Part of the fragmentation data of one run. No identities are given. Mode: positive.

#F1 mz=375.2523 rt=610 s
Tall, 30-100%: m/z 375.251
Medium, 5-30%: m/z 107.966, 172.889, 175.920, 271.326, 276.934, 326.343, 346.091, 353.120, 372.954

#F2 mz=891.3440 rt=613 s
Tall, 30-100%: m/z 270.317, 622.030
Medium, 5-30%: m/z 270.216, 270.281, 271.317, 556.499, 623.029, 707.271, 740.185, 750.290

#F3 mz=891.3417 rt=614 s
Tall, 30-100%: m/z 270.316, 622.028
Medium, 5-30%: m/z 269.098, 271.321, 623.039
Short, 0-5%: m/z 219.118, 377.206, 621.952, 624.061, 680.863

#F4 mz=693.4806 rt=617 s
Tall, 30-100%: m/z 693.475
Medium, 5-30%: m/z 184.078, 390.989, 442.881, 451.251, 482.845, 483.051, 596.041, 600.807, 653.374

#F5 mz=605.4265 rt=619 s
Tall, 30-100%: m/z 605.422
Medium, 5-30%: m/z 158.100, 209.960, 219.979, 303.799, 371.246, 500.977, 531.005, 555.312, 561.811

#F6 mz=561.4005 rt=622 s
Tall, 30-100%: m/z 561.396
Medium, 5-30%: m/z 145.032, 181.965, 202.866, 277.030, 315.231, 345.240, 350.299, 388.019, 559.395

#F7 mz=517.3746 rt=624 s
Tall, 30-100%: m/z 517.368
Medium, 5-30%: m/z 107.964, 131.085, 300.941, 314.987, 404.399, 432.907, 440.145, 478.469, 514.335

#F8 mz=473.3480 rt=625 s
Tall, 30-100%: m/z 473.344
Medium, 5-30%: m/z 147.112, 179.123, 250.966, 251.960, 261.945, 381.236, 416.015, 426.792, 427.335

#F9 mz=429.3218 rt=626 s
Tall, 30-100%: m/z 429.317
Medium, 5-30%: m/z 173.080, 174.050, 186.922, 208.018, 220.035, 297.224, 374.096, 426.816, 427.142

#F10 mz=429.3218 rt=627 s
Tall, 30-100%: m/z 224.910, 226.954, 267.902, 278.952, 311.288, 389.200, 390.226, 395.278, 426.763, 426.821

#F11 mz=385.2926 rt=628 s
Tall, 30-100%: m/z 385.290
Medium, 5-30%: m/z 166.065, 219.171, 296.195, 298.343, 327.225, 328.229, 335.292, 342.207, 351.022

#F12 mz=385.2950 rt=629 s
Tall, 30-100%: m/z 385.292
Medium, 5-30%: m/z 105.070, 203.141, 232.136, 280.153, 321.180, 335.288, 343.226, 343.287, 370.809

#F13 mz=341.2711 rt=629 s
Tall, 30-100%: m/z 341.267
Medium, 5-30%: m/z 184.073, 187.093, 188.151, 205.200, 235.202, 300.989, 325.180, 339.188, 339.309

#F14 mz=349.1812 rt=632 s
Tall, 30-100%: m/z 349.179
Medium, 5-30%: m/z 184.071, 229.915, 255.059, 267.872, 293.912, 300.123, 300.203, 314.020, 341.019

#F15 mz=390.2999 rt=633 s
Tall, 30-100%: m/z 390.296
Medium, 5-30%: m/z 268.974, 289.141, 324.900, 325.263, 339.991, 357.273, 370.269, 370.758, 372.962

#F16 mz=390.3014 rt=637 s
Tall, 30-100%: m/z 390.296
Medium, 5-30%: m/z 81.053, 136.930, 143.914, 276.077, 338.693, 342.778, 357.062, 365.992, 388.325

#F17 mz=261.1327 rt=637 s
Tall, 30-100%: m/z 261.132
Medium, 5-30%: m/z 133.960, 152.948, 196.991, 221.094, 259.118, 259.280
Short, 0-5%: m/z 173.122

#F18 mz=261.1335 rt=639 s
Tall, 30-100%: m/z 261.131
Medium, 5-30%: m/z 135.004, 140.917, 203.147, 204.150, 233.098, 233.226, 241.025, 259.086, 259.281

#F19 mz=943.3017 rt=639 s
Tall, 30-100%: m/z 322.269
Medium, 5-30%: m/z 287.033, 308.228, 323.273, 364.908, 436.866, 448.878, 628.900, 644.007, 649.894

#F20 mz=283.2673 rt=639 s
Tall, 30-100%: m/z 100.992, 135.096, 186.112, 226.252, 237.224, 239.138, 242.245, 267.059, 274.146, 283.270

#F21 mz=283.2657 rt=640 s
Tall, 30-100%: m/z 139.109, 141.156, 163.149, 209.067, 236.247, 243.227, 261.237, 281.227

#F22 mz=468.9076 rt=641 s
Tall, 30-100%: m/z 468.904
Medium, 5-30%: m/z 173.078, 282.279, 308.224, 319.262, 319.766, 326.233, 328.265, 338.237, 356.245

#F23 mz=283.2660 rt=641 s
Tall, 30-100%: m/z 283.266
Medium, 5-30%: m/z 121.102, 149.889, 151.916, 152.144, 184.957, 187.012, 225.077, 231.915, 268.300

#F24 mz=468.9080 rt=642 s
Tall, 30-100%: m/z 319.262, 468.904
Medium, 5-30%: m/z 238.250, 282.279, 308.226, 319.765, 326.238, 328.267, 338.236, 356.250

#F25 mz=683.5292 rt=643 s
Tall, 30-100%: m/z 338.239, 344.248, 356.245, 384.243, 637.516, 683.524
Medium, 5-30%: m/z 293.100, 339.235, 357.254, 385.260

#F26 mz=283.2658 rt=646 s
Tall, 30-100%: m/z 100.006, 155.087, 161.099, 198.219, 220.907, 228.235, 242.213, 261.150, 265.234, 267.198

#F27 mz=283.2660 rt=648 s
Tall, 30-100%: m/z 111.118, 148.977, 213.124, 222.154, 223.188, 223.878, 225.157, 242.284, 243.233, 258.139

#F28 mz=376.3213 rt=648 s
Tall, 30-100%: m/z 376.317
Medium, 5-30%: m/z 172.113, 227.970, 249.219, 252.131, 278.281, 295.196, 313.207, 328.945, 356.708

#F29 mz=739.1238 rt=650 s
Tall, 30-100%: m/z 172.114, 401.028
Medium, 5-30%: m/z 116.052, 146.093, 403.029, 442.291, 449.329, 560.822, 645.020, 674.857

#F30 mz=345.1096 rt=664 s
Tall, 30-100%: m/z 345.106
Medium, 5-30%: m/z 156.139
Short, 0-5%: m/z 157.144, 162.921, 210.892, 260.928, 264.269, 304.963, 305.241, 343.180

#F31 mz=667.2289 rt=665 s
Tall, 30-100%: m/z 345.106
Medium, 5-30%: m/z 156.138, 346.109, 347.105
Short, 0-5%: m/z 255.959, 265.266, 497.855, 516.807, 558.713, 588.288

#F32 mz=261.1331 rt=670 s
Tall, 30-100%: m/z 261.131
Medium, 5-30%: m/z 188.148, 198.073, 203.153, 214.014, 241.272, 243.211, 259.083, 259.278
Short, 0-5%: m/z 236.945

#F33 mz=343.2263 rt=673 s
Tall, 30-100%: m/z 343.223
Medium, 5-30%: m/z 105.029, 151.032, 184.076, 184.944, 273.179, 285.229, 308.675, 341.185, 341.212

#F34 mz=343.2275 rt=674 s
Tall, 30-100%: m/z 343.223
Medium, 5-30%: m/z 98.107, 250.251, 262.083, 264.272, 285.942, 286.313, 301.217, 308.221, 332.144

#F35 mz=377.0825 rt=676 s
Tall, 30-100%: m/z 377.079
Medium, 5-30%: m/z 142.027, 156.134, 172.117, 184.073, 243.941, 296.195, 369.018, 374.299, 375.303

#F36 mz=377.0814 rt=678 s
Tall, 30-100%: m/z 377.077
Medium, 5-30%: m/z 100.992, 107.083, 172.118, 264.266, 272.971, 295.189, 336.280, 347.203, 357.202

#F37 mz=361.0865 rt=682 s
Tall, 30-100%: m/z 172.116
Medium, 5-30%: m/z 181.158, 191.018, 227.904, 266.081, 267.863, 298.237, 314.856, 333.138, 341.310

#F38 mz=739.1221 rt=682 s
Tall, 30-100%: m/z 116.052, 172.115, 401.022, 403.019, 739.115
Medium, 5-30%: m/z 173.117, 361.086, 402.028, 419.039, 735.511

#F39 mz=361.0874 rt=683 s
Tall, 30-100%: m/z 172.116
Medium, 5-30%: m/z 116.054, 173.119, 174.112, 361.083
Short, 0-5%: m/z 143.991, 184.075, 198.929, 224.937, 264.266

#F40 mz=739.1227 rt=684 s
Tall, 30-100%: m/z 172.116, 401.023, 403.022, 739.118
Medium, 5-30%: m/z 116.053, 173.119, 399.192, 402.028, 404.025, 419.032

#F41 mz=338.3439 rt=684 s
Tall, 30-100%: m/z 172.115
Medium, 5-30%: m/z 116.054, 173.119, 336.286, 338.341
Short, 0-5%: m/z 117.056, 121.104, 135.000, 174.114, 321.314

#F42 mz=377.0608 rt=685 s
Tall, 30-100%: m/z 148.882, 172.117, 173.010, 243.981, 249.090, 254.170, 289.917, 290.887, 362.043, 377.056

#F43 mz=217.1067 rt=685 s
Tall, 30-100%: m/z 217.103
Medium, 5-30%: m/z 104.008, 135.923, 171.099, 171.990, 174.992, 184.095, 188.059, 199.086, 214.914

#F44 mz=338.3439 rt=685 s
Tall, 30-100%: m/z 172.116
Medium, 5-30%: m/z 116.054, 142.070, 150.033, 173.120, 174.111, 240.235, 296.028, 300.068, 312.189

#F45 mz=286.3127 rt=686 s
Tall, 30-100%: m/z 286.310
Medium, 5-30%: m/z 119.085, 147.112, 160.065, 201.186, 217.877, 229.225, 251.108, 264.159, 269.232

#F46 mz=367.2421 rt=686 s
Tall, 30-100%: m/z 367.239
Medium, 5-30%: m/z 172.121, 365.136
Short, 0-5%: m/z 90.981, 117.837, 156.139, 199.184, 205.203, 291.845, 365.234

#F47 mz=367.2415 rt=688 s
Tall, 30-100%: m/z 367.237
Medium, 5-30%: m/z 120.082, 171.010, 185.955, 244.227, 285.121, 325.213, 327.234, 333.225, 365.227

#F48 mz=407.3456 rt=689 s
Tall, 30-100%: m/z 184.074, 407.343
Medium, 5-30%: m/z 182.092, 206.008, 256.134, 256.909, 264.266, 364.253, 387.062, 398.847

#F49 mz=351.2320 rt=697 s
Tall, 30-100%: m/z 351.230
Medium, 5-30%: m/z 118.075, 165.054, 184.074, 249.068, 258.875, 310.219, 313.301, 321.255, 349.180

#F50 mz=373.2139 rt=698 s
Tall, 30-100%: m/z 373.211
Medium, 5-30%: m/z 134.106, 173.138, 192.931, 248.845, 275.264, 327.996, 329.006, 357.995, 371.315

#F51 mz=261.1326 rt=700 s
Tall, 30-100%: m/z 261.131
Medium, 5-30%: m/z 116.962, 134.076, 135.122, 222.184, 253.064, 259.090, 259.205, 259.280
Short, 0-5%: m/z 178.907

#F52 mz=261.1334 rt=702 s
Tall, 30-100%: m/z 261.130
Medium, 5-30%: m/z 146.103, 197.108, 202.082, 214.017, 217.167, 233.113, 254.040, 259.099, 259.280

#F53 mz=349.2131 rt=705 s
Tall, 30-100%: m/z 349.211
Medium, 5-30%: m/z 201.955, 217.205, 263.189, 283.879, 287.185, 305.199, 309.215, 310.226, 333.952

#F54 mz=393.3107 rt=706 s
Tall, 30-100%: m/z 393.308
Medium, 5-30%: m/z 184.073, 226.216, 233.953, 282.277, 325.263, 340.009, 348.999, 355.709, 391.741

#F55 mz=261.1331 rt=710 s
Tall, 30-100%: m/z 261.131
Medium, 5-30%: m/z 136.923, 137.130, 147.122, 189.127, 221.088, 237.117, 245.130, 245.228, 259.092

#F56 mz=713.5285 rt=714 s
Tall, 30-100%: m/z 381.234, 399.242, 400.244, 417.251
Medium, 5-30%: m/z 184.071, 339.223, 399.192, 401.243, 403.228, 418.253

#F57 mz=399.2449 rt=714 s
Tall, 30-100%: m/z 399.242
Medium, 5-30%: m/z 223.099, 230.248, 322.209, 337.265, 338.272, 339.213, 339.280, 340.223, 381.228

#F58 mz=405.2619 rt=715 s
Tall, 30-100%: m/z 337.271, 338.274
Medium, 5-30%: m/z 121.063, 135.004, 147.117, 172.122, 247.128, 361.313, 364.262, 377.264

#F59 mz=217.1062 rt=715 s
Tall, 30-100%: m/z 217.104
Medium, 5-30%: m/z 111.118, 142.092, 168.118, 174.103, 177.118, 186.127, 189.141, 195.132, 215.154

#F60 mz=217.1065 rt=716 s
Tall, 30-100%: m/z 217.104
Medium, 5-30%: m/z 174.064, 177.120, 186.126, 195.116, 195.141
Short, 0-5%: m/z 127.146, 194.064, 203.903, 212.172

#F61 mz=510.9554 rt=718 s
Tall, 30-100%: m/z 347.801, 510.952
Medium, 5-30%: m/z 328.317, 347.295, 354.268, 366.274, 367.274, 384.273, 385.277, 429.276

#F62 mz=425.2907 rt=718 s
Tall, 30-100%: m/z 425.289
Medium, 5-30%: m/z 149.132, 150.101, 173.135, 205.052, 257.027, 282.286, 316.954, 350.303, 423.276

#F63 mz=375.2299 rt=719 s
Tall, 30-100%: m/z 375.228
Medium, 5-30%: m/z 172.121, 193.117, 199.013, 247.250, 289.917, 328.313, 329.319, 348.305, 356.359

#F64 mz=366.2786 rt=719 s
Tall, 30-100%: m/z 91.053, 119.088, 135.116, 147.116, 161.132, 172.116, 175.148, 215.179, 299.207, 356.810

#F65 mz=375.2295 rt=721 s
Tall, 30-100%: m/z 204.088, 206.084
Medium, 5-30%: m/z 128.140, 130.071, 144.931, 173.112, 174.114, 205.092, 260.893, 375.226

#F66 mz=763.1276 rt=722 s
Tall, 30-100%: m/z 172.115, 393.055
Medium, 5-30%: m/z 116.052, 173.120, 174.112, 184.072, 204.088, 394.058, 395.052, 760.577

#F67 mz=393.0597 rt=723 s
Tall, 30-100%: m/z 116.050, 172.115, 188.969
Medium, 5-30%: m/z 130.070, 174.114, 187.151, 204.089, 306.250, 350.296, 377.217

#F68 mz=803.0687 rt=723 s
Tall, 30-100%: m/z 172.115, 432.995, 434.993
Medium, 5-30%: m/z 116.054, 173.120, 184.075, 433.999, 435.990, 471.104, 473.103

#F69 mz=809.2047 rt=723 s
Tall, 30-100%: m/z 172.114, 184.074, 434.990, 439.132, 441.127
Medium, 5-30%: m/z 116.052, 435.989, 436.988, 440.138, 442.133

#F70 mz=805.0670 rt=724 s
Tall, 30-100%: m/z 116.052, 172.116, 184.074, 432.995, 434.991, 439.132
Medium, 5-30%: m/z 433.996, 435.993, 471.110, 801.689

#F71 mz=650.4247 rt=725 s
Tall, 30-100%: m/z 650.416
Medium, 5-30%: m/z 166.171, 264.264, 350.268, 350.295, 378.935, 507.477, 579.349, 632.623, 648.487

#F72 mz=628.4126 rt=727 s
Tall, 30-100%: m/z 628.405
Medium, 5-30%: m/z 172.116, 173.070, 216.926, 232.075, 426.312, 429.003, 436.247, 546.963, 625.421

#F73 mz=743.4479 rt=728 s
Tall, 30-100%: m/z 172.115, 383.215, 384.217
Medium, 5-30%: m/z 116.053, 173.115, 184.075, 385.210, 494.273, 517.965, 605.585

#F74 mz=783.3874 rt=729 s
Tall, 30-100%: m/z 184.074
Medium, 5-30%: m/z 116.054, 156.140, 172.111, 335.272, 384.246, 411.263, 423.155, 425.156, 783.381

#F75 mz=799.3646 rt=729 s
Tall, 30-100%: m/z 172.115, 184.075, 439.131, 440.137, 441.132
Medium, 5-30%: m/z 125.001, 222.160, 335.254, 439.499, 442.133

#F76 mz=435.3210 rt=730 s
Tall, 30-100%: m/z 435.316
Medium, 5-30%: m/z 171.109, 335.245, 367.223, 376.985, 377.248, 379.210, 419.326, 433.301, 433.819

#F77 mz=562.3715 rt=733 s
Tall, 30-100%: m/z 562.366
Medium, 5-30%: m/z 155.094, 236.146, 260.074, 417.222, 479.288, 551.365, 559.366, 559.422, 559.909

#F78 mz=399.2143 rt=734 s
Tall, 30-100%: m/z 399.210
Medium, 5-30%: m/z 147.121, 150.128, 172.115, 310.303, 365.153, 373.273, 376.660, 377.163, 397.233

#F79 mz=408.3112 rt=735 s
Tall, 30-100%: m/z 221.174, 236.161, 250.178, 266.172
Medium, 5-30%: m/z 178.119, 184.074, 206.153, 248.162, 251.180, 362.299

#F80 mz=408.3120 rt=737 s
Tall, 30-100%: m/z 221.175, 250.178, 266.173
Medium, 5-30%: m/z 108.039, 178.117, 184.072, 236.165, 251.182, 362.303, 406.288

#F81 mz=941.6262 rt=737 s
Tall, 30-100%: m/z 226.958, 251.184, 266.188, 323.249, 439.938, 553.405, 557.307, 616.168, 659.353, 712.037

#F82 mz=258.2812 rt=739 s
Tall, 30-100%: m/z 216.086, 251.127, 258.279
Medium, 5-30%: m/z 174.127, 178.912, 217.155, 233.950, 235.169

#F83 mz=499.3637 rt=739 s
Tall, 30-100%: m/z 499.359
Medium, 5-30%: m/z 191.067, 201.014, 446.314, 457.304, 480.291, 488.802, 496.340, 496.832, 497.341

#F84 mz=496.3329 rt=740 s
Tall, 30-100%: m/z 496.330
Medium, 5-30%: m/z 217.105, 239.104, 311.275, 457.331, 459.316, 469.841, 477.360, 493.327, 494.561

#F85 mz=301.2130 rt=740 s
Tall, 30-100%: m/z 258.252, 301.212
Medium, 5-30%: m/z 129.015, 177.165, 240.244, 243.137, 257.260, 259.260, 276.249, 276.272

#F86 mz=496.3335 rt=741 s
Tall, 30-100%: m/z 496.330
Medium, 5-30%: m/z 150.087, 217.108, 240.231, 266.136, 339.236, 493.328, 494.330, 494.564, 494.752

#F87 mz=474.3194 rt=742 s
Tall, 30-100%: m/z 474.315
Medium, 5-30%: m/z 116.060, 119.094, 135.001, 172.114, 202.991, 222.015, 270.968, 336.934, 472.114

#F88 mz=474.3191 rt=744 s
Tall, 30-100%: m/z 474.318
Medium, 5-30%: m/z 137.132, 200.951, 221.180, 250.175, 261.137, 274.156, 351.212, 371.231, 403.339

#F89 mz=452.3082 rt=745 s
Tall, 30-100%: m/z 452.305
Medium, 5-30%: m/z 186.137, 189.130, 409.212, 431.228, 434.296, 435.329, 449.338, 450.106, 450.405

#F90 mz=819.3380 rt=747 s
Tall, 30-100%: m/z 172.114, 184.073, 439.132, 440.131, 441.131
Medium, 5-30%: m/z 185.079, 442.132, 815.691, 816.698, 817.673

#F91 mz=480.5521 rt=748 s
Tall, 30-100%: m/z 439.133, 440.135, 441.130
Medium, 5-30%: m/z 116.053, 140.143, 172.116, 394.748, 424.139, 442.128, 443.126

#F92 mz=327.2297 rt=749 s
Tall, 30-100%: m/z 327.225
Medium, 5-30%: m/z 157.133, 164.150, 197.176, 202.875, 284.292
Short, 0-5%: m/z 143.104, 177.163, 206.191, 286.311

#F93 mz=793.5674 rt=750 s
Tall, 30-100%: m/z 793.560
Medium, 5-30%: m/z 100.990, 127.011, 184.073, 438.283, 508.211, 655.635, 688.623, 790.550, 790.625

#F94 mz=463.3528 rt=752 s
Tall, 30-100%: m/z 463.353
Medium, 5-30%: m/z 200.961, 209.983, 264.266, 310.319, 331.289, 335.150, 378.793, 422.299, 460.399

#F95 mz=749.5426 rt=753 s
Tall, 30-100%: m/z 184.073, 311.003, 749.537
Medium, 5-30%: m/z 249.154, 329.006, 373.155, 399.185, 611.542, 687.213, 710.531

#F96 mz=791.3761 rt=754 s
Tall, 30-100%: m/z 184.073, 415.166
Medium, 5-30%: m/z 172.115, 416.170, 417.165, 418.165, 605.545, 725.559, 787.674, 788.668

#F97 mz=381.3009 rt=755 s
Tall, 30-100%: m/z 381.296
Medium, 5-30%: m/z 172.111, 224.164
Short, 0-5%: m/z 105.071, 160.081, 165.164, 173.117, 175.129, 200.997, 271.097

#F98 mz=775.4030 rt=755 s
Tall, 30-100%: m/z 172.116, 399.193
Medium, 5-30%: m/z 116.054, 118.049, 173.118, 184.070, 400.194, 401.189
Short, 0-5%: m/z 402.193, 634.602

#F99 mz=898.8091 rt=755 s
Tall, 30-100%: m/z 522.596
Medium, 5-30%: m/z 172.109, 173.122, 275.159, 444.869, 523.601, 524.605, 525.252, 776.629, 835.623

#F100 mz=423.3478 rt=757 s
Tall, 30-100%: m/z 184.075, 423.344
Medium, 5-30%: m/z 233.180, 265.273, 282.025, 285.222, 328.768, 375.869, 421.301, 421.346

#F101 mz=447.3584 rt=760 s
Tall, 30-100%: m/z 447.353
Medium, 5-30%: m/z 109.067, 242.927, 255.145, 282.279, 301.217, 311.173, 381.299, 426.322, 445.308

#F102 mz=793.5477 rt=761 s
Tall, 30-100%: m/z 146.980, 542.487, 725.557, 726.554, 793.542
Medium, 5-30%: m/z 184.074, 447.356, 543.497, 667.484, 727.565

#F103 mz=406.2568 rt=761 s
Tall, 30-100%: m/z 184.074, 406.252
Medium, 5-30%: m/z 121.100, 185.077, 196.111, 200.946, 264.266, 349.344, 398.349, 404.351

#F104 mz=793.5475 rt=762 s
Tall, 30-100%: m/z 146.979, 542.488, 666.488, 725.551, 726.554
Medium, 5-30%: m/z 184.073, 502.491, 543.490, 544.509, 667.480

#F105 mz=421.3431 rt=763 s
Tall, 30-100%: m/z 421.339
Medium, 5-30%: m/z 116.051, 135.003, 172.114, 184.075, 264.267, 318.009, 382.074, 384.079, 419.195

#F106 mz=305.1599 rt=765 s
Tall, 30-100%: m/z 305.156
Medium, 5-30%: m/z 246.131, 275.238, 303.224

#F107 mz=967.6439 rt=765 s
Tall, 30-100%: m/z 967.636
Medium, 5-30%: m/z 258.042, 270.985, 422.363, 432.327, 451.491, 523.590, 652.590, 685.363, 726.555

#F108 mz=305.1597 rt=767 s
Tall, 30-100%: m/z 305.157
Medium, 5-30%: m/z 125.096, 171.977, 212.163, 243.171, 250.109, 259.115, 265.873

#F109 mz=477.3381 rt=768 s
Tall, 30-100%: m/z 475.325, 477.335
Medium, 5-30%: m/z 95.050, 180.051, 242.278, 322.123, 343.055, 435.428, 446.221, 473.861

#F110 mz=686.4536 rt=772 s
Tall, 30-100%: m/z 686.451
Medium, 5-30%: m/z 135.085, 307.188, 327.237, 339.284, 373.247, 510.569, 561.497, 682.562, 684.649

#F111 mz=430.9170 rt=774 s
Tall, 30-100%: m/z 172.113, 227.076
Medium, 5-30%: m/z 116.053, 158.966, 166.083, 226.953, 228.079, 229.075, 230.075, 245.089

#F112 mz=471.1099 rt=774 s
Tall, 30-100%: m/z 172.117, 431.170, 471.110
Medium, 5-30%: m/z 116.052, 200.950, 227.081, 344.199, 385.309, 432.171, 433.174

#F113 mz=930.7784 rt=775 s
Tall, 30-100%: m/z 522.602, 523.606
Medium, 5-30%: m/z 172.117, 524.606, 725.562, 726.563
Short, 0-5%: m/z 409.188, 542.496, 543.517, 666.484

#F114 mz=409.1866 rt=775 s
Tall, 30-100%: m/z 172.118, 204.090
Medium, 5-30%: m/z 116.055, 173.120, 174.114
Short, 0-5%: m/z 128.145, 130.071, 184.076, 205.092, 264.270

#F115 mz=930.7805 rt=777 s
Tall, 30-100%: m/z 522.611, 523.612
Medium, 5-30%: m/z 172.121, 409.195, 524.616
Short, 0-5%: m/z 411.188, 518.099, 725.574, 796.795, 927.741

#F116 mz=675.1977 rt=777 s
Tall, 30-100%: m/z 642.439, 642.935, 643.434
Medium, 5-30%: m/z 172.118, 200.956, 406.947, 473.917, 672.441, 672.642, 673.623

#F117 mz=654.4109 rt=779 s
Tall, 30-100%: m/z 620.407, 620.915, 621.409, 621.916
Medium, 5-30%: m/z 173.080, 186.117, 200.966, 427.261, 584.904, 651.665

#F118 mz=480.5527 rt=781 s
Tall, 30-100%: m/z 480.552
Medium, 5-30%: m/z 218.927, 232.011, 244.228, 282.275, 439.131, 477.338, 477.425, 478.355, 478.444

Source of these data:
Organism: Streptococcus gordonii
Acquired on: maXis
Sample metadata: material: biofilm extract
Data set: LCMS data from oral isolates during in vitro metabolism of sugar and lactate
